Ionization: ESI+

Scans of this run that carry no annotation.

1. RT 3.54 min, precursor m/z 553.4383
picco 191.071 int. 705
picco 192.074 int. 88
picco 206.082 int. 384
picco 206.119 int. 101
picco 220.134 int. 106
picco 248.130 int. 634
picco 249.133 int. 96
picco 263.176 int. 272
picco 277.193 int. 167
picco 289.192 int. 150
picco 303.172 int. 95
picco 317.187 int. 108
picco 330.221 int. 89
picco 332.199 int. 131
picco 334.214 int. 65
picco 344.237 int. 86
picco 346.215 int. 119
picco 346.250 int. 95
picco 348.265 int. 347
picco 349.271 int. 91
picco 360.230 int. 116
picco 374.246 int. 85
picco 437.246 int. 69
picco 465.241 int. 244
picco 466.245 int. 80
picco 467.257 int. 210
picco 496.284 int. 852
picco 497.286 int. 306
picco 498.298 int. 821
picco 499.303 int. 303
picco 500.306 int. 67
picco 510.299 int. 999
picco 511.302 int. 358
picco 512.307 int. 71
picco 524.315 int. 592
picco 525.317 int. 205

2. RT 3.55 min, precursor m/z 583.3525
picco 119.085 int. 29
picco 146.059 int. 31
picco 191.071 int. 152
picco 197.149 int. 32
picco 206.082 int. 150
picco 213.127 int. 37
picco 236.131 int. 48
picco 248.130 int. 123
picco 249.133 int. 33
picco 250.148 int. 77
picco 293.197 int. 32
picco 305.184 int. 43
picco 307.207 int. 34
picco 317.187 int. 54
picco 320.206 int. 32
picco 333.199 int. 49
picco 345.219 int. 31
picco 350.248 int. 41
picco 376.225 int. 74
picco 378.278 int. 124
picco 379.280 int. 29
picco 390.241 int. 62
picco 402.316 int. 30
picco 404.261 int. 33
picco 467.257 int. 33
picco 497.265 int. 39
picco 526.294 int. 330
picco 527.294 int. 160
picco 528.316 int. 347
picco 529.313 int. 76
picco 540.310 int. 373
picco 541.313 int. 209
picco 554.330 int. 192
picco 555.326 int. 53
picco 557.198 int. 29
picco 583.353 int. 999

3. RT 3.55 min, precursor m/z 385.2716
picco 93.071 int. 535
picco 94.066 int. 421
picco 95.086 int. 894
picco 103.054 int. 371
picco 108.079 int. 421
picco 133.102 int. 468
picco 140.987 int. 669
picco 145.101 int. 743
picco 147.119 int. 347
picco 148.056 int. 531
picco 153.125 int. 361
picco 159.119 int. 380
picco 167.117 int. 366
picco 172.106 int. 457
picco 176.107 int. 457
picco 178.133 int. 373
picco 183.113 int. 521
picco 191.084 int. 999
picco 212.993 int. 351
picco 216.139 int. 471
picco 217.123 int. 414
picco 223.076 int. 466
picco 236.116 int. 746
picco 248.129 int. 423
picco 257.112 int. 382
picco 258.229 int. 397
picco 277.161 int. 468
picco 279.207 int. 531
picco 283.076 int. 545
picco 294.056 int. 337
picco 307.261 int. 394
picco 314.187 int. 433
picco 324.140 int. 409
picco 325.255 int. 371
picco 351.273 int. 380
picco 370.246 int. 356

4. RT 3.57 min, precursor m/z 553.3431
picco 191.071 int. 270
picco 192.075 int. 30
picco 206.083 int. 155
picco 206.118 int. 27
picco 220.137 int. 28
picco 248.130 int. 227
picco 249.133 int. 60
picco 263.176 int. 97
picco 275.176 int. 29
picco 277.194 int. 57
picco 289.192 int. 54
picco 303.170 int. 34
picco 317.187 int. 37
picco 330.220 int. 34
picco 332.201 int. 51
picco 334.217 int. 39
picco 346.214 int. 48
picco 346.250 int. 42
picco 347.252 int. 33
picco 348.266 int. 159
picco 349.270 int. 36
picco 360.229 int. 61
picco 464.227 int. 31
picco 465.240 int. 123
picco 466.245 int. 38
picco 467.254 int. 85
picco 496.283 int. 340
picco 497.287 int. 153
picco 498.297 int. 291
picco 499.303 int. 97
picco 510.299 int. 396
picco 511.302 int. 142
picco 512.303 int. 29
picco 524.316 int. 192
picco 525.317 int. 84
picco 553.341 int. 999

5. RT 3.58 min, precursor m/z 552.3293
picco 147.045 int. 169
picco 191.071 int. 591
picco 206.082 int. 491
picco 248.130 int. 795
picco 249.133 int. 156
picco 261.160 int. 109
picco 263.176 int. 188
picco 275.177 int. 129
picco 277.192 int. 108
picco 317.187 int. 221
picco 330.220 int. 134
picco 344.234 int. 107
picco 346.214 int. 114
picco 346.251 int. 239
picco 348.230 int. 110
picco 348.267 int. 300
picco 362.247 int. 121
picco 463.225 int. 232
picco 464.228 int. 159
picco 465.240 int. 273
picco 466.245 int. 117
picco 467.257 int. 113
picco 494.268 int. 242
picco 495.269 int. 140
picco 496.284 int. 999
picco 497.287 int. 486
picco 498.298 int. 631
picco 499.302 int. 188
picco 508.284 int. 227
picco 509.289 int. 147
picco 510.299 int. 700
picco 511.303 int. 236
picco 522.298 int. 180
picco 524.313 int. 371
picco 525.316 int. 113
picco 552.329 int. 593

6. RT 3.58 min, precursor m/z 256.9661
picco 93.011 int. 128
picco 98.976 int. 999
picco 175.093 int. 62

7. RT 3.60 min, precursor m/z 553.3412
picco 98.096 int. 42
picco 147.045 int. 40
picco 191.071 int. 330
picco 192.073 int. 42
picco 206.083 int. 192
picco 246.113 int. 43
picco 248.129 int. 297
picco 249.133 int. 118
picco 263.179 int. 97
picco 275.177 int. 59
picco 277.193 int. 51
picco 289.193 int. 57
picco 317.185 int. 65
picco 318.192 int. 50
picco 346.217 int. 56
picco 346.251 int. 55
picco 348.265 int. 128
picco 350.242 int. 43
picco 360.228 int. 49
picco 363.246 int. 45
picco 464.227 int. 57
picco 465.240 int. 63
picco 466.242 int. 61
picco 467.256 int. 76
picco 495.273 int. 91
picco 496.284 int. 340
picco 497.287 int. 196
picco 498.296 int. 345
picco 499.301 int. 109
picco 509.286 int. 93
picco 510.298 int. 365
picco 511.301 int. 119
picco 523.307 int. 40
picco 524.314 int. 205
picco 525.316 int. 99
picco 553.341 int. 999

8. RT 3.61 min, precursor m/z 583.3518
picco 98.098 int. 157
picco 137.108 int. 173
picco 184.147 int. 131
picco 191.045 int. 129
picco 191.071 int. 237
picco 206.081 int. 245
picco 223.072 int. 135
picco 248.138 int. 373
picco 249.134 int. 122
picco 253.138 int. 173
picco 266.166 int. 132
picco 270.056 int. 131
picco 319.206 int. 264
picco 326.079 int. 147
picco 331.210 int. 123
picco 344.236 int. 125
picco 379.276 int. 190
picco 465.230 int. 125
picco 483.182 int. 181
picco 494.252 int. 136
picco 495.925 int. 124
picco 515.379 int. 129
picco 525.204 int. 124
picco 525.287 int. 146
picco 526.289 int. 384
picco 527.297 int. 248
picco 528.335 int. 342
picco 539.297 int. 167
picco 540.306 int. 209
picco 542.297 int. 124
picco 553.312 int. 164
picco 554.326 int. 162
picco 561.296 int. 131
picco 567.335 int. 120
picco 568.189 int. 122
picco 583.353 int. 999

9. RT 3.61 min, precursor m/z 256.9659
picco 83.085 int. 42
picco 88.022 int. 110
picco 93.012 int. 81
picco 98.975 int. 999
picco 175.092 int. 98
picco 240.102 int. 44

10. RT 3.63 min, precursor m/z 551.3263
picco 147.045 int. 129
picco 191.071 int. 207
picco 206.082 int. 189
picco 218.119 int. 51
picco 246.114 int. 61
picco 248.130 int. 438
picco 261.160 int. 152
picco 273.162 int. 58
picco 275.176 int. 87
picco 317.189 int. 121
picco 330.216 int. 49
picco 332.198 int. 53
picco 344.234 int. 87
picco 346.251 int. 258
picco 348.230 int. 111
picco 350.248 int. 62
picco 358.213 int. 64
picco 362.247 int. 174
picco 363.249 int. 51
picco 463.225 int. 272
picco 464.228 int. 100
picco 465.242 int. 121
picco 494.269 int. 228
picco 495.268 int. 62
picco 496.284 int. 559
picco 497.287 int. 243
picco 498.297 int. 156
picco 499.303 int. 65
picco 508.282 int. 233
picco 509.290 int. 126
picco 510.297 int. 152
picco 522.298 int. 185
picco 523.302 int. 91
picco 524.312 int. 78
picco 534.317 int. 55
picco 551.325 int. 999

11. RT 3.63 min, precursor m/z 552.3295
picco 147.045 int. 332
picco 191.071 int. 583
picco 206.082 int. 354
picco 207.085 int. 121
picco 218.118 int. 151
picco 246.116 int. 123
picco 248.130 int. 999
picco 249.135 int. 193
picco 261.160 int. 127
picco 275.176 int. 288
picco 277.193 int. 130
picco 317.188 int. 314
picco 319.203 int. 135
picco 332.204 int. 147
picco 346.250 int. 276
picco 347.256 int. 276
picco 348.230 int. 132
picco 348.266 int. 283
picco 362.248 int. 137
picco 463.224 int. 207
picco 465.241 int. 236
picco 466.243 int. 175
picco 467.260 int. 124
picco 494.266 int. 245
picco 495.272 int. 263
picco 496.282 int. 838
picco 497.286 int. 419
picco 498.295 int. 386
picco 508.284 int. 218
picco 509.289 int. 246
picco 510.301 int. 571
picco 511.299 int. 152
picco 522.297 int. 381
picco 524.311 int. 281
picco 533.316 int. 130
picco 552.329 int. 956

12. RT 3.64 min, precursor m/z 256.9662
picco 88.021 int. 110
picco 89.023 int. 42
picco 90.017 int. 84
picco 91.054 int. 51
picco 93.012 int. 80
picco 98.975 int. 999
picco 175.090 int. 78

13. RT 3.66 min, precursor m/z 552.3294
picco 147.045 int. 180
picco 191.070 int. 488
picco 206.083 int. 370
picco 239.144 int. 102
picco 248.128 int. 848
picco 249.134 int. 176
picco 263.179 int. 112
picco 275.175 int. 153
picco 277.191 int. 137
picco 287.176 int. 155
picco 301.158 int. 118
picco 317.188 int. 219
picco 332.196 int. 108
picco 346.250 int. 267
picco 348.266 int. 255
picco 349.273 int. 94
picco 374.249 int. 120
picco 376.261 int. 106
picco 463.230 int. 316
picco 464.227 int. 226
picco 465.240 int. 348
picco 466.246 int. 93
picco 467.253 int. 185
picco 495.268 int. 272
picco 496.284 int. 999
picco 497.286 int. 503
picco 498.297 int. 537
picco 499.303 int. 143
picco 508.279 int. 100
picco 509.284 int. 132
picco 510.297 int. 310
picco 511.307 int. 352
picco 522.304 int. 164
picco 523.300 int. 171
picco 524.310 int. 209
picco 552.332 int. 709

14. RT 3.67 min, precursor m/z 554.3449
picco 98.098 int. 131
picco 121.031 int. 294
picco 176.075 int. 197
picco 188.108 int. 168
picco 191.075 int. 800
picco 206.079 int. 136
picco 206.118 int. 105
picco 245.130 int. 127
picco 247.128 int. 145
picco 248.136 int. 111
picco 255.099 int. 128
picco 263.179 int. 140
picco 264.179 int. 129
picco 321.237 int. 108
picco 330.217 int. 158
picco 348.280 int. 262
picco 360.225 int. 140
picco 374.255 int. 124
picco 413.142 int. 130
picco 415.230 int. 120
picco 423.203 int. 109
picco 434.177 int. 132
picco 471.283 int. 107
picco 496.285 int. 332
picco 497.283 int. 182
picco 497.309 int. 127
picco 498.299 int. 404
picco 499.305 int. 345
picco 500.317 int. 120
picco 510.297 int. 385
picco 511.310 int. 342
picco 512.309 int. 262
picco 524.324 int. 327
picco 525.324 int. 202
picco 539.369 int. 200
picco 554.346 int. 999

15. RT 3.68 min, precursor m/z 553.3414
picco 84.080 int. 75
picco 111.043 int. 67
picco 124.043 int. 106
picco 160.123 int. 75
picco 177.093 int. 65
picco 191.071 int. 389
picco 206.083 int. 129
picco 248.129 int. 272
picco 256.967 int. 84
picco 269.082 int. 88
picco 275.181 int. 68
picco 317.195 int. 78
picco 344.235 int. 64
picco 346.259 int. 69
picco 348.270 int. 165
picco 349.270 int. 119
picco 360.263 int. 69
picco 376.270 int. 68
picco 389.103 int. 98
picco 463.299 int. 70
picco 464.229 int. 74
picco 465.240 int. 64
picco 467.272 int. 152
picco 468.259 int. 69
picco 494.244 int. 92
picco 496.262 int. 97
picco 496.284 int. 352
picco 497.286 int. 111
picco 498.295 int. 455
picco 499.298 int. 81
picco 509.282 int. 99
picco 510.295 int. 397
picco 511.299 int. 121
picco 513.334 int. 64
picco 524.309 int. 244
picco 553.341 int. 999

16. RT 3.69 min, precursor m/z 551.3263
picco 147.043 int. 283
picco 191.073 int. 259
picco 192.073 int. 140
picco 206.084 int. 376
picco 247.145 int. 275
picco 248.130 int. 999
picco 261.161 int. 125
picco 263.177 int. 137
picco 275.177 int. 140
picco 277.197 int. 130
picco 317.188 int. 266
picco 332.199 int. 363
picco 344.240 int. 138
picco 346.246 int. 208
picco 346.267 int. 155
picco 348.233 int. 124
picco 348.269 int. 199
picco 381.318 int. 164
picco 399.327 int. 322
picco 406.290 int. 133
picco 463.223 int. 304
picco 465.236 int. 224
picco 466.249 int. 151
picco 494.273 int. 340
picco 496.284 int. 979
picco 497.284 int. 256
picco 498.298 int. 511
picco 508.285 int. 209
picco 509.287 int. 159
picco 510.297 int. 793
picco 511.299 int. 152
picco 522.297 int. 313
picco 524.314 int. 324
picco 525.312 int. 118
picco 536.338 int. 154
picco 551.326 int. 973

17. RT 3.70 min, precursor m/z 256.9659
picco 93.011 int. 108
picco 98.976 int. 999
picco 175.089 int. 74

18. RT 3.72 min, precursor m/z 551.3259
picco 147.043 int. 310
picco 149.098 int. 247
picco 191.070 int. 803
picco 206.086 int. 393
picco 219.103 int. 201
picco 248.129 int. 426
picco 269.092 int. 198
picco 275.187 int. 313
picco 285.147 int. 178
picco 295.101 int. 226
picco 303.175 int. 230
picco 309.197 int. 233
picco 320.216 int. 189
picco 321.190 int. 181
picco 332.204 int. 180
picco 346.247 int. 452
picco 347.035 int. 188
picco 348.263 int. 260
picco 382.320 int. 230
picco 395.041 int. 178
picco 399.327 int. 543
picco 417.137 int. 229
picco 417.341 int. 177
picco 433.196 int. 230
picco 477.248 int. 192
picco 496.280 int. 681
picco 497.283 int. 333
picco 498.302 int. 711
picco 508.280 int. 308
picco 510.297 int. 524
picco 511.299 int. 438
picco 524.318 int. 299
picco 525.317 int. 325
picco 534.340 int. 350
picco 537.162 int. 202
picco 551.323 int. 999

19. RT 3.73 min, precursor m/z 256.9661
picco 93.011 int. 99
picco 98.976 int. 999
picco 175.092 int. 75

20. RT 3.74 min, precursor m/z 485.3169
picco 109.102 int. 966
picco 111.079 int. 411
picco 121.102 int. 359
picco 131.086 int. 676
picco 133.104 int. 428
picco 135.086 int. 598
picco 147.079 int. 378
picco 147.116 int. 487
picco 149.061 int. 503
picco 157.101 int. 638
picco 167.098 int. 424
picco 175.112 int. 780
picco 177.053 int. 470
picco 183.117 int. 401
picco 185.131 int. 795
picco 186.140 int. 585
picco 187.117 int. 420
picco 191.078 int. 539
picco 193.098 int. 384
picco 213.167 int. 420
picco 222.136 int. 393
picco 223.157 int. 395
picco 242.983 int. 369
picco 242.992 int. 503
picco 261.146 int. 405
picco 263.146 int. 804
picco 286.100 int. 367
picco 318.168 int. 380
picco 337.015 int. 378
picco 360.147 int. 489
picco 393.278 int. 420
picco 424.349 int. 365
picco 467.320 int. 594
picco 469.332 int. 999
picco 470.245 int. 466
picco 470.337 int. 506

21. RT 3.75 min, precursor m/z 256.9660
picco 93.011 int. 109
picco 98.976 int. 999
picco 175.093 int. 84

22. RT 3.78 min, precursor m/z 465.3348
picco 119.086 int. 389
picco 123.046 int. 999
picco 131.084 int. 519
picco 144.101 int. 356
picco 145.101 int. 595
picco 155.071 int. 567
picco 157.101 int. 292
picco 167.068 int. 307
picco 169.099 int. 490
picco 172.116 int. 508
picco 173.079 int. 513
picco 187.075 int. 332
picco 204.191 int. 310
picco 213.165 int. 423
picco 217.158 int. 419
picco 234.158 int. 317
picco 248.141 int. 345
picco 249.166 int. 404
picco 257.192 int. 432
picco 305.210 int. 492
picco 305.269 int. 317
picco 306.213 int. 518
picco 308.273 int. 550
picco 316.244 int. 485
picco 322.246 int. 310
picco 324.137 int. 298
picco 349.299 int. 319
picco 354.264 int. 393
picco 380.314 int. 296
picco 394.285 int. 360
picco 411.324 int. 305
picco 429.283 int. 323
picco 433.316 int. 363
picco 447.309 int. 422
picco 450.230 int. 558
picco 465.339 int. 780

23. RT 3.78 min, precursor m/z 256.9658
picco 98.975 int. 999
picco 175.091 int. 60

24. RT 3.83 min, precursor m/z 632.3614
picco 494.350 int. 999
picco 495.353 int. 257
picco 496.356 int. 82

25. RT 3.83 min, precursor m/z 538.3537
picco 104.108 int. 999
picco 109.063 int. 86
picco 125.003 int. 127
picco 133.099 int. 81
picco 149.095 int. 128
picco 151.080 int. 99
picco 163.075 int. 86
picco 177.053 int. 74
picco 184.072 int. 146
picco 205.160 int. 60
picco 256.965 int. 89
picco 258.110 int. 628
picco 259.116 int. 86
picco 261.150 int. 71
picco 264.965 int. 81
picco 337.143 int. 61
picco 345.299 int. 67
picco 357.147 int. 77
picco 381.315 int. 68
picco 392.131 int. 74
picco 397.095 int. 65
picco 403.230 int. 63
picco 405.355 int. 69
picco 419.199 int. 65
picco 435.239 int. 86
picco 437.308 int. 66
picco 466.816 int. 60
picco 469.246 int. 75
picco 475.793 int. 61
picco 499.278 int. 61
picco 506.359 int. 66
picco 520.310 int. 77
picco 521.306 int. 73
picco 522.252 int. 82
picco 523.310 int. 73
picco 538.358 int. 511

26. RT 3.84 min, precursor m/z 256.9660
picco 93.012 int. 101
picco 98.976 int. 999
picco 105.069 int. 49
picco 175.090 int. 50

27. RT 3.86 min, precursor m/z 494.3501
picco 85.028 int. 124
picco 91.054 int. 40
picco 123.044 int. 498
picco 124.048 int. 71
picco 131.086 int. 54
picco 137.063 int. 38
picco 144.100 int. 69
picco 147.044 int. 49
picco 149.061 int. 74
picco 163.075 int. 61
picco 183.119 int. 36
picco 193.123 int. 42
picco 256.964 int. 51
picco 305.247 int. 68
picco 333.244 int. 896
picco 334.249 int. 258
picco 335.251 int. 40
picco 435.279 int. 188
picco 494.350 int. 999

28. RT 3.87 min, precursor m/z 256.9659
picco 93.011 int. 65
picco 98.975 int. 999

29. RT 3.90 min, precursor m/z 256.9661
picco 93.012 int. 73
picco 98.975 int. 999
picco 99.979 int. 53

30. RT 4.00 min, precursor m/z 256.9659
picco 93.012 int. 76
picco 98.976 int. 999
